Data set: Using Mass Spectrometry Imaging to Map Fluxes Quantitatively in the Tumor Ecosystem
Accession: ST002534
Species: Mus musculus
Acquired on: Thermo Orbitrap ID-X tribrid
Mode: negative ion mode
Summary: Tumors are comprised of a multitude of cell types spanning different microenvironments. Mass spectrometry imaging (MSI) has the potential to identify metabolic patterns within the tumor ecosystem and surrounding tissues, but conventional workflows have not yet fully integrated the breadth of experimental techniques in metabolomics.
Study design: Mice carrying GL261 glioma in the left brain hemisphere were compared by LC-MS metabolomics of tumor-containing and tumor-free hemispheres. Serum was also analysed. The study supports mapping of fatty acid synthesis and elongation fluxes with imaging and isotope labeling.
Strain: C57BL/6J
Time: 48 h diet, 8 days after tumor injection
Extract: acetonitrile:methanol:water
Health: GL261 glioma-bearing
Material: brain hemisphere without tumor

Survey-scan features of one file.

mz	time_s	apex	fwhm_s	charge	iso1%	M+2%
761.493	40	3.1e5	5	2	92	-
888.622	40	2.5e5	7	-	-	-
773.492	40	1.9e5	5	-	-	-
735.478	40	1.9e5	5	2	92	-
747.980	40	1.8e5	5	2	128	-
760.485	40	1.6e5	5	2	118	-
92.837	40	1.4e5	5	-	-	-
724.989	40	1.0e5	5	-	-	-
734.972	40	9.7e4	5	-	-	-
92.727	40	7.2e4	5	-	-	-
739.508	40	5.9e4	10	-	-	-
112.985	40	5.8e4	13	-	-	-
771.979	40	5.2e4	5	-	-	-
710.470	40	5.2e4	5	-	-	-
393.262	40	5.0e4	7	-	-	-
834.528	41	1.2e7	7	1	45	11
416.761	41	2.3e6	7	2	49	-
885.549	41	2.1e6	9	-	-	-
788.544	41	7.0e5	7	1	31	-
786.528	41	5.1e5	7	1	40	-
857.518	41	4.6e5	5	1	66	18
303.226	41	4.2e5	10	1	18	-
810.528	41	4.0e5	7	1	46	12
838.560	41	3.7e5	7	-	-	-
887.556	41	3.7e5	5	-	-	-
92.726	41	3.4e5	7	-	-	-
747.518	41	3.0e5	7	1	41	-
325.184	41	2.9e5	7	1	18	-
311.169	41	2.4e5	9	1	16	-
760.513	41	2.4e5	7	1	43	-
832.513	41	1.9e5	7	1	66	-
473.283	41	1.6e5	7	1	41	-
769.502	41	1.4e5	5	-	-	-
393.768	41	1.4e5	7	2	54	-
298.943	41	1.2e5	9	-	-	-
797.533	41	1.1e5	5	-	-	-
865.502	41	1.1e5	7	-	-	-
339.200	41	1.1e5	7	-	-	-
806.497	41	1.1e5	7	-	-	-
404.761	41	1.1e5	7	-	-	-
